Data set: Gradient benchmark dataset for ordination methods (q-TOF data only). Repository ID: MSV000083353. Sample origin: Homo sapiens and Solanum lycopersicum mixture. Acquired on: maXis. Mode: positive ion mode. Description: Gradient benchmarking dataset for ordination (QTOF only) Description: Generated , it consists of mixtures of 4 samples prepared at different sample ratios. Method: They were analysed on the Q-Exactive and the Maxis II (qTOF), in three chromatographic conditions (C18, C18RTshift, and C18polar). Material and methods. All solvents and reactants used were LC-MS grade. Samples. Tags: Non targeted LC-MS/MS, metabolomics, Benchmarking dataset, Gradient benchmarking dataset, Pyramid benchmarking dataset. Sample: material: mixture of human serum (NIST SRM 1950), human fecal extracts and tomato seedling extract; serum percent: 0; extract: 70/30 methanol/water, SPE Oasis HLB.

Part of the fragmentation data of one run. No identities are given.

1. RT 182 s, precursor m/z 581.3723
581.3700;77|579.4045;49|578.4083;56|457.2911;28|456.2860;100|332.2059;10|331.2020;42|331.1601;7|289.1938;7|256.2167;10|255.2112;8|180.1048;11|161.1288;11|107.0531;7

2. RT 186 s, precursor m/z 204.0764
202.0239;21|200.0270;22|195.0743;27|194.0619;23|191.0219;27|175.0283;37|168.0610;28|167.0739;100|167.0507;20|166.0673;49|163.0146;20|152.0590;21|140.0491;29|139.0549;59

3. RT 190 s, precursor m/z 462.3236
462.3199;100|446.3292;5|445.3180;9|444.3106;29|302.1896;6|301.1810;19|283.1741;11|274.1865;7|273.1885;32|255.1788;12|237.1657;6|175.0773;5|161.1294;6|124.1141;6

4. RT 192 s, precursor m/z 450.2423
450.2385;4|431.3341;8|430.3295;24|429.3187;4|327.1602;3|326.1595;20|325.1548;100|310.1334;5|273.2207;2|265.1336;4|251.1173;4|250.1103;3|128.0709;2|126.0918;3

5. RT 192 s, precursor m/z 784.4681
784.4629;100|767.4497;4|766.4532;7|641.3411;6|369.1095;7|291.0884;3|273.2235;5|255.2132;14|208.0732;6|207.0679;44|177.0571;6|167.0357;5|161.1310;4|119.0480;3

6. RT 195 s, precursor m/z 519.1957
517.3876;10|516.1394;10|475.1950;14|474.1873;28|473.1833;100|413.1388;16|400.1508;19|374.1851;19|368.1443;13|367.1414;19|201.1610;10|181.0507;10|133.0683;10|107.0502;12

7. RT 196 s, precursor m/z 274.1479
272.1416;8|261.1050;6|221.1106;6|190.0591;7|189.0552;100|178.9730;7|175.0350;7|171.0457;20|161.0613;12|147.0446;21|143.0521;28|123.0425;8|115.0576;17|112.0814;7

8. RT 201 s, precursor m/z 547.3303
547.3272;29|423.2479;20|422.2426;56|420.2283;4|300.1753;4|299.1706;25|298.1678;100|297.1599;36|273.1552;6|272.1531;32|271.1450;13|225.1390;5|180.1053;4|126.0927;5

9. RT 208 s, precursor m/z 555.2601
555.2603;100|553.2490;11|537.2501;6|511.2799;5|495.1105;5|469.2555;5|367.1797;6|348.2205;5|335.1963;5|259.1507;5|213.1364;9|212.1332;5|180.0989;5|121.0676;5

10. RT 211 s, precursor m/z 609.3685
609.3613;76|485.2784;39|484.2799;100|484.2090;4|483.1463;6|482.1525;9|482.1193;5|360.2006;18|359.1950;75|358.1931;5|303.1708;4|180.1022;11|163.0783;5|145.0438;4

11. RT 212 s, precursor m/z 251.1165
194.0513;10|184.0485;7|183.0525;14|182.0513;100|167.0267;3|165.0255;18|152.0570;5|149.9994;5|136.0629;3|135.0466;3|134.0478;40

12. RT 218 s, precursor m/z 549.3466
549.3428;73|428.2796;3|427.2785;20|426.2755;76|425.2618;28|424.2595;98|302.1947;18|301.1920;100|300.1814;11|299.1768;13|166.0883;5|126.0936;3

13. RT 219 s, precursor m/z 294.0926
248.0511;11|222.0535;20|221.0619;16|220.0549;88|192.0601;15|185.0815;11|184.0766;12|177.0324;8|177.0093;14|157.0896;9|156.0830;9|151.0131;26|149.0163;100|116.0608;10

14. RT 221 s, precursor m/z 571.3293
571.3221;100|449.2608;15|448.2568;80|447.2468;66|446.2383;86|402.2540;15|324.1752;12|323.1721;100|322.1654;90|321.1568;89|277.1671;10|267.1509;10|202.0828;16|148.0747;30

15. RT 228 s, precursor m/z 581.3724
578.4094;9|550.3496;25|549.3411;53|426.2690;7|425.2614;33|424.2596;100|423.2524;35|422.2425;42|385.1312;14|301.1840;14|300.1838;72|299.1752;30|285.1647;11|257.1638;14

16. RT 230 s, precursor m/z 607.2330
589.3062;13|466.2297;15|465.2231;37|464.2177;49|421.2344;12|406.2100;6|348.2059;13|316.0536;23|315.0510;100|301.1525;12|299.1376;21|293.1809;7|180.1058;8|168.1044;9

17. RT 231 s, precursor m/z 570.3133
510.2849;19|491.3539;15|490.3497;47|472.3434;14|431.3393;26|430.3322;100|413.3224;8|412.3221;32|384.2996;8|383.2957;34|274.2266;9|273.2209;43|255.2132;15|161.1355;14

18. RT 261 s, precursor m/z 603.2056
603.1991;10|481.1272;25|480.2485;4|480.1310;100|479.1235;27|479.0870;4|478.1198;8|407.1057;5|406.0946;16|339.2109;9|337.2060;10|315.0494;16|315.0110;4|291.1715;4

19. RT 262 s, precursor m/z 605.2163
605.2101;8|603.1887;2|482.1356;2|481.1328;24|480.1282;100|479.1205;8|478.1056;3|407.0989;3|406.0915;6|316.0540;3|315.0525;16|289.1593;4|271.1428;3|126.0940;4

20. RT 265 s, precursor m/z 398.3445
398.3415;100|98.0970;1

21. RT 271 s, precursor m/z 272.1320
272.1334;4|201.0559;100|189.0576;5|173.0555;5|171.0470;22|159.1143;4|159.0523;5|145.0669;5|143.0499;22|136.0739;4|135.0463;33|133.0968;4|115.0575;23|82.0654;4

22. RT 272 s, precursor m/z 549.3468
549.3416;81|547.3591;14|494.0026;8|425.2643;36|424.2596;100|301.1879;20|300.1842;86|299.1777;40|285.1620;29|258.1697;11|257.1666;44|245.1647;13|180.1039;9|126.0957;9

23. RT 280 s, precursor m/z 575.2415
575.2350;9|452.1613;8|451.1560;19|450.1558;100|430.2002;4|331.0965;14|330.0999;51|314.0994;5|313.0907;4|304.1149;6|220.0968;5|181.1021;5|173.1366;5|126.0884;7

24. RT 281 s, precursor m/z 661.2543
661.2547;25|622.2400;7|621.2435;19|620.2421;36|620.1735;6|619.2369;100|618.2411;5|602.0376;10|587.1918;5|561.2268;7|560.2166;14|559.2172;20|556.2028;9|180.1071;6

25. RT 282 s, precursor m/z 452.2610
450.2960;6|380.3097;6|325.1389;6|233.1657;5|209.0964;6|180.1047;8|168.1041;15|161.0769;17|160.0787;100|135.0446;6|132.0858;8|113.0984;6|110.0749;8|105.0758;5

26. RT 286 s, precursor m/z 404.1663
401.3669;10|367.1268;5|306.0956;6|305.0934;12|287.0816;7|279.1056;6|278.1022;12|277.0978;100|260.0921;15|259.0894;81|169.0997;5|147.1142;6|125.1025;6|105.0728;7

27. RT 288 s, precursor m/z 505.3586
505.3552;16|503.3533;5|383.2799;5|382.2815;11|381.2736;25|380.2689;28|366.2588;7|257.1993;20|256.1940;100|256.1426;4|255.1859;90|241.1711;9|227.1588;3|197.1044;3

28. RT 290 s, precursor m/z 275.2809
275.2791;72|257.2692;18|256.2633;100|256.1625;8|231.2483;12|230.2493;21|212.2387;11|203.9317;13|201.9220;20|197.1302;10|159.1191;9|106.0886;34|102.0943;27|95.0887;9

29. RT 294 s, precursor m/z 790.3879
729.9231;6|626.3307;6|410.1652;16|409.1617;100|409.1095;6|387.1771;20|381.1023;6|371.6703;6|180.1035;12|141.0551;8|121.0631;5|107.0547;5|105.0705;11

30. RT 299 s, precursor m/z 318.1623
257.1087;7|256.2679;9|242.0691;62|240.0594;6|229.1196;6|224.0643;21|210.0407;6|206.0513;21|204.0348;9|202.1125;6|181.0996;15|180.1034;100|121.0886;16|98.9762;7

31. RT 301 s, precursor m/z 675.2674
675.2634;28|643.2302;7|635.2532;34|634.2535;58|633.2538;100|601.2212;12|575.2330;10|574.2393;23|573.2284;32|510.2101;7|378.1456;7|220.0434;6|214.1744;10|180.1033;13

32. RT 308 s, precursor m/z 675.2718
675.2654;100|662.2490;4|661.2424;6|660.2411;15|646.2492;2|645.2384;4|644.2410;4|643.2400;3|617.2275;2|573.1996;2|556.1901;3|555.1855;3|498.1858;1|495.1644;2

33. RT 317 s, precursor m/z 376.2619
376.2590;100|358.2451;4|332.3069;4|305.2932;5|303.1885;6|302.1862;35|293.1872;22|292.2025;35|275.1772;14|218.1294;12|210.1162;4|209.1293;27|208.1468;4|125.0713;3

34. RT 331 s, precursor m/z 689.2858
689.2794;100|673.2679;4|672.2760;12|671.2714;13|660.2575;10|659.2625;14|658.2640;25|657.2546;13|644.2383;3|643.2379;3|602.0207;3|558.2087;4|556.1937;5|497.1819;3

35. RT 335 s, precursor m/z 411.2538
411.2495;100|395.2924;1|377.2857;1|348.3250;1|263.1617;2|199.1456;2|157.1030;1|151.0781;2|149.1001;1|147.1108;1|145.1041;1|143.0889;1|119.0894;1|105.0697;2

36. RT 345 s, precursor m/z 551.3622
447.2475;4|426.2732;5|425.3341;4|299.1748;8|259.1833;4|217.1213;5|213.9588;10|181.1080;13|181.0878;4|180.1019;100|165.0910;7|137.1161;5|136.1115;16|126.0932;5

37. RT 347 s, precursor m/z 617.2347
617.2267;100|540.0040;16|477.9850;9|475.9942;6|393.9693;7|391.2135;7|375.0299;10|335.1882;22|317.1766;26|300.9903;47|282.9789;34|264.9690;18|240.9680;7|201.0070;14

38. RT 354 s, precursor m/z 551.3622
427.2768;3|426.2732;11|302.1922;3|301.1878;7|260.1818;5|259.1806;25|252.1608;3|182.1092;2|181.1047;8|180.1018;100|137.1160;5|136.1129;43|126.0894;3|124.0755;6

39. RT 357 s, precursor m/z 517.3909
517.3849;100|515.3735;14|515.3003;4|488.3814;4|487.3695;31|277.1848;6|264.2700;6|251.1247;5|184.0744;4|173.1346;4|149.1363;5|145.1024;5|137.0950;4|109.0991;4

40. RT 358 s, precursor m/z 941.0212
646.3326;4|432.2346;4|422.1497;4|334.1799;4|316.1500;9|311.1732;4|299.1397;4|298.1353;9|244.0934;4|209.0900;13|188.1075;5|187.1079;100|136.0736;4|129.1048;11

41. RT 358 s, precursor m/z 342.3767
240.2341;11|222.1201;11|202.2183;100|187.2256;18|186.2198;54|184.2063;38|174.1510;10|91.0556;10

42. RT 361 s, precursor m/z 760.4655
760.4606;100|646.3714;4|575.1659;4|535.2868;4|293.1971;5|292.1935;11|214.1187;6|187.1070;17|184.0678;4|174.1329;4|154.0917;4|130.0685;4|121.1035;6|97.0682;4

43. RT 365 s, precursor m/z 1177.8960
786.5902;5|785.5869;10|767.5759;2|376.2898;4|375.2873;17|359.2829;3|358.2802;25|357.2766;100|339.2663;6

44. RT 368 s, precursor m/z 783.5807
375.2802;3|374.2744;12|373.2728;35|358.2781;7|357.2736;32|356.2636;22|355.2617;100|349.2005;3|339.2689;4|338.2548;10|337.2520;34|319.2368;3|247.1649;2|213.1629;4

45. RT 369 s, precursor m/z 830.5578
443.2668;3|441.2776;15|440.2727;54|440.2287;3|422.2694;13|380.2336;3|379.2197;7|300.2585;21|299.2565;100|299.2018;3|268.2615;11|216.0624;7|198.0549;3|155.0098;5

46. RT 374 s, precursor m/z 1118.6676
701.3654;5|442.2735;4|441.2754;17|440.2739;100|423.2675;6|422.2654;39|379.2223;15|300.2605;22|299.2564;92|268.2631;8|263.2374;3|216.0644;10|198.0585;5|155.0077;3

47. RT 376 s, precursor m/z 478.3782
478.3723;100|309.2485;6|211.0998;8|205.1226;29|192.1062;6|189.1279;8|166.0885;7|165.0908;25|157.0996;6|149.1005;11|132.1014;32|105.1081;6|104.1075;99|84.0476;8

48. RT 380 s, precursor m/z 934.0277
597.3024;15|499.2802;8|484.2209;32|462.2529;8|456.2200;10|419.2102;8|371.1375;31|343.1360;10|299.2557;9|274.0868;9|209.0933;8|188.1034;9|187.1073;100|129.1017;13

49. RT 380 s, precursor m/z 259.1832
230.1398;6|228.9779;29|215.1181;14|213.1040;7|210.9674;12|200.1414;7|192.9553;15|190.9635;100|172.9523;51|154.9419;22|136.9317;51|134.0987;6|122.0961;6|118.9222;10

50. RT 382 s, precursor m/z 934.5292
737.3565;21|666.3206;15|598.3083;17|597.3022;49|485.2194;19|484.2192;99|456.2248;25|372.1375;18|371.1359;97|359.2278;19|343.1427;19|274.0860;29|187.1090;100|171.1159;18

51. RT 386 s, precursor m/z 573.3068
335.0761;2|315.2674;2|314.2754;22|313.2727;100|261.0360;3|239.2354;3|173.0223;4|155.0119;16|98.9829;3

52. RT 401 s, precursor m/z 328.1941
199.0707;4|167.1289;4|161.0592;15|152.1095;5|132.0504;9|131.0496;100|119.0849;4|109.1041;4|103.0553;39|91.0528;7

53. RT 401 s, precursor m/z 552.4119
534.3980;21|517.3851;20|516.3834;100|457.3039;12|443.3659;11|442.3664;24|211.0380;10|195.0470;12|167.0703;30|166.0933;16|165.0901;63|151.0769;13|135.1168;11|109.0994;10

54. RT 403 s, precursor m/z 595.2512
595.2427;100|577.2390;6|535.2227;8|375.0290;9|369.2344;9|357.0198;7|331.2125;21|313.2076;13|300.9901;59|282.9791;51|264.9691;20|219.0171;8|201.0087;9|162.9934;6

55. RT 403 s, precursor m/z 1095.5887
541.2870;7|540.2878;25|539.2845;100|314.2784;2|313.2725;11|257.2465;2|240.2398;5|239.2373;25|209.0115;4|191.0022;5|127.0392;2|111.0451;2

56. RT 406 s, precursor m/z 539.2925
539.3006;12|537.3004;100|313.2756;9|257.2484;3|239.2398;8|191.0027;9|185.0424;3|172.9920;3|151.0105;3|132.9953;8|127.0384;5|123.1177;3|111.0452;7|109.0284;10

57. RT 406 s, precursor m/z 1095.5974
541.2899;10|540.2897;26|539.2864;100|538.3032;14|537.3005;45|314.2724;3|313.2721;10|257.2514;4|240.2393;5|239.2377;25|209.0105;3|191.0023;4

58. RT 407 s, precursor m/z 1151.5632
925.5200;2|636.2698;3|615.2557;2|614.2547;6|613.2532;12|601.2548;4|597.2505;7|596.2485;23|595.2417;100|595.1315;2|577.2399;4|213.1125;3|155.0741;2

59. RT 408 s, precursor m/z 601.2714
598.2270;24|595.2494;32|558.0193;53|346.0286;27|340.2894;25|339.2908;58|324.0720;25|309.1624;29|300.9832;24|270.9828;100|263.1718;26|233.1504;25|184.0817;29

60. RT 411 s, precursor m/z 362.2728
362.2689;100|339.2140;9|289.1731;6|234.1184;6|140.1057;6|123.0452;47|112.0784;6|86.0979;25|76.9714;6

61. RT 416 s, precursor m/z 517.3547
515.3335;100|514.3776;14|363.2453;12|338.1792;13|326.2755;15|243.1391;16|241.0992;14|197.0427;12|189.1642;12|165.0937;11|108.0789;18|105.0680;12

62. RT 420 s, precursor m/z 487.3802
485.3302;9|467.2145;8|449.2058;13|314.2758;15|313.2760;100|271.9829;11|228.9793;14|210.9667;9|190.9613;11|172.9515;9|165.0939;29|155.0082;15|149.0983;13|137.0981;12

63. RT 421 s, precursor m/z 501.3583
501.3533;100|499.3295;11|498.3261;5|338.2675;5|337.2674;14|335.2528;2|335.1925;4|317.1786;6|257.0092;5|218.9930;9|203.0664;5|200.9856;4|132.0988;5|104.1088;12

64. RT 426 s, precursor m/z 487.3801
487.3733;93|485.3156;3|437.1865;3|419.1756;5|315.2769;4|314.2764;30|313.2721;100|247.0579;3|239.2361;5|229.0527;3|173.0202;7|155.0124;10|135.1182;2|98.9856;8

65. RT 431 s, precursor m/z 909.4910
747.4272;44|681.3411;100|631.2672;48|516.2797;34|507.2581;28|483.2841;27|475.2606;28|453.3020;27|453.2487;28|285.0884;36

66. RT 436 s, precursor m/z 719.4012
719.3991;100|622.0249;2|518.4030;3|493.2685;3|492.2625;15|491.2602;38|470.2127;2|469.2087;12|408.2455;2|307.2344;5|251.1212;4|187.1126;3|145.0597;2|127.0400;3

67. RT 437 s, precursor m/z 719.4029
719.3955;100|558.3552;1|493.2694;1|492.2649;5|491.2591;25|471.2036;1|470.2047;3|469.2728;1|469.2044;10|308.2431;1|307.2274;3|285.1010;3|251.1274;2|127.0411;1

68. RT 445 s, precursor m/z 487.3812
487.3739;100|485.3604;7|474.2056;3|473.1906;4|345.2050;3|337.2069;15|319.1928;5|261.0062;4|242.9957;8|228.9798;3|227.1770;3|204.9805;20|186.9702;4|150.9478;3

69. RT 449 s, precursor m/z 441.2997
441.2961;100|423.2743;7|217.1189;7|190.1696;7|187.1543;8|171.1192;6|165.0952;18|148.1186;6|145.1029;7|135.1143;6|135.0790;6|112.9998;7|109.0982;8|95.0902;6

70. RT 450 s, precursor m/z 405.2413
403.3407;5|386.3458;5|339.2228;8|177.0909;4|173.1313;4|171.1168;5|169.0279;100|159.1185;11|151.0778;8|147.1198;5|145.1054;4|137.0571;5|135.1207;8|113.0010;95

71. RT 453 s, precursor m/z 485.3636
485.3592;100|475.2233;6|473.2026;11|465.3299;5|437.1880;5|337.2027;13|321.2781;6|242.9992;5|225.1522;5|213.1599;5|204.9816;10|185.0971;5|110.0378;4|98.9840;8

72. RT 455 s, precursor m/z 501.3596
501.3545;100|499.3754;11|498.3721;2|459.2386;2|449.2435;1|335.2677;2|328.2917;1|311.2580;1|202.9436;1|201.1645;1|197.1752;1|194.9998;1|183.1152;1|104.1091;1

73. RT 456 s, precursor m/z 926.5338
825.4900;18|669.3468;21|668.3391;36|598.3118;36|597.3055;48|485.2220;30|484.2233;100|456.2296;30|371.1388;81|343.1455;33|341.2122;17|260.1675;18|171.1103;17|143.1181;19

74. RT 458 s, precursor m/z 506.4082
506.4035;100|133.1044;2|132.1027;23|105.1102;5|104.1074;70

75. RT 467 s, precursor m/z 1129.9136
377.3038;4|360.2975;25|359.2936;100|342.2878;12|341.2831;26|324.2759;5|323.2732;15|263.1999;5|249.1860;5|245.2245;6|223.1697;4|195.1395;6|163.1499;4|149.1332;5

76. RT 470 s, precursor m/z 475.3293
314.2802;4|313.2765;10|239.2362;4|231.1390;5|191.1039;4|177.0931;4|165.0922;12|150.1019;6|149.0969;100|145.1027;4|127.0418;7|123.1176;5|121.1044;4|109.1001;6

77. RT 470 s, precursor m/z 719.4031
719.3953;100|717.3837;4|520.2932;2|519.2933;11|491.2671;2|442.1747;5|441.1736;21|359.2907;2|335.2578;3|323.2789;1|293.2117;1|161.1340;1|119.0839;1|99.0466;1

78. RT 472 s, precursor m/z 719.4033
719.3947;100|717.3792;79|539.3734;4|519.2851;5|492.2716;8|491.2584;40|469.1944;5|467.1819;5|441.1706;10|281.1778;4|259.2070;4|249.1124;19|147.1183;5|145.1031;4

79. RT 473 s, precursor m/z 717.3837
717.3803;100|715.4429;7|557.3446;6|492.2641;12|491.2676;45|469.1955;5|467.1804;11|377.2209;6|361.2343;8|307.2285;5|281.1770;10|249.1058;12|133.1025;9|111.1192;5

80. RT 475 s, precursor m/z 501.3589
501.3540;100|499.3407;23|498.3260;6|473.1950;6|451.1997;9|415.1800;6|337.2757;7|337.2037;23|335.2555;7|319.1963;12|257.0125;6|218.9970;35|200.9852;13|182.9742;6

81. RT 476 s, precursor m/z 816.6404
816.6357;100|813.5058;3|799.6315;4|798.6184;5|533.2520;5|401.2910;6|273.2210;3|256.2113;6|255.2112;14|239.2383;6|161.1331;7|155.0688;4|137.0614;4|114.0936;4

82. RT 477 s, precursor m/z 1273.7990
1273.7933;100|817.6426;11|816.6308;15|416.3495;22|401.2907;14|398.3407;9|249.1372;10|239.2408;18|205.1083;17|199.0955;14|191.0813;10|173.0838;11|155.0709;49|99.0397;14

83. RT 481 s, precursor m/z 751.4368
749.4043;17|589.3694;21|549.2564;17|520.2865;17|519.2921;84|491.2597;23|476.1969;13|475.1823;15|473.1969;100|404.9857;17|255.1195;24|255.0865;14|184.0709;16|155.0638;16

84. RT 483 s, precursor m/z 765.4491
763.4269;36|763.3413;10|663.3656;15|515.2393;12|492.2699;22|491.2569;100|347.1647;11|299.9041;9|297.1686;33|267.1649;10|257.1642;11|193.1211;11|149.0994;9|79.0580;10

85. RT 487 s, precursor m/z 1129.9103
361.3009;3|360.2979;24|359.2946;100|342.2881;3|341.2841;14|323.2735;5|263.2014;3|249.1852;3|223.1706;3|209.1547;3|195.1389;3|177.1648;3|163.1493;2|149.1335;3

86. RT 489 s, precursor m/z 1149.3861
1114.8221;4|775.5534;5|774.5435;8|773.5416;16|757.5341;5|756.5310;14|755.5240;25|557.4115;5|400.2899;19|399.2861;100|360.2985;21|359.2944;81|357.2762;6|341.2823;9

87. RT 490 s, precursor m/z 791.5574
791.5516;23|455.3085;4|452.2743;25|451.2715;100|434.2631;16|433.2625;50|416.2532;4|415.2557;16|399.2857;6|397.2392;4|359.2885;7|184.0755;6|155.0754;4|123.1174;4

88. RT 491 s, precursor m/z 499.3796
499.3752;100|497.3687;5|497.3078;4|470.3574;9|469.3655;27|451.2725;16|433.2662;9|415.2563;8|337.2073;5|257.0080;3|227.1078;6|218.9997;5|155.0171;6|131.0794;3

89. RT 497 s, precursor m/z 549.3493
494.0043;6|423.2473;5|422.2434;9|259.1735;3|258.1684;21|257.1658;100|255.1525;4|229.1787;4|186.9703;2|180.1050;14

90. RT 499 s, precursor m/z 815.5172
815.5123;100|813.4244;4|812.4229;3|552.5274;4|471.3440;5|319.2228;3|287.9557;2|155.0716;4|155.0301;3|143.0726;3|131.0903;3

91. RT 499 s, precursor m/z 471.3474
471.3450;100|469.2321;6|437.2015;6|322.2811;7|321.2756;21|291.1013;5|263.0931;5|218.1904;5|205.1227;5|181.0925;5|175.0750;4|165.0833;5|158.9731;6|135.1184;5
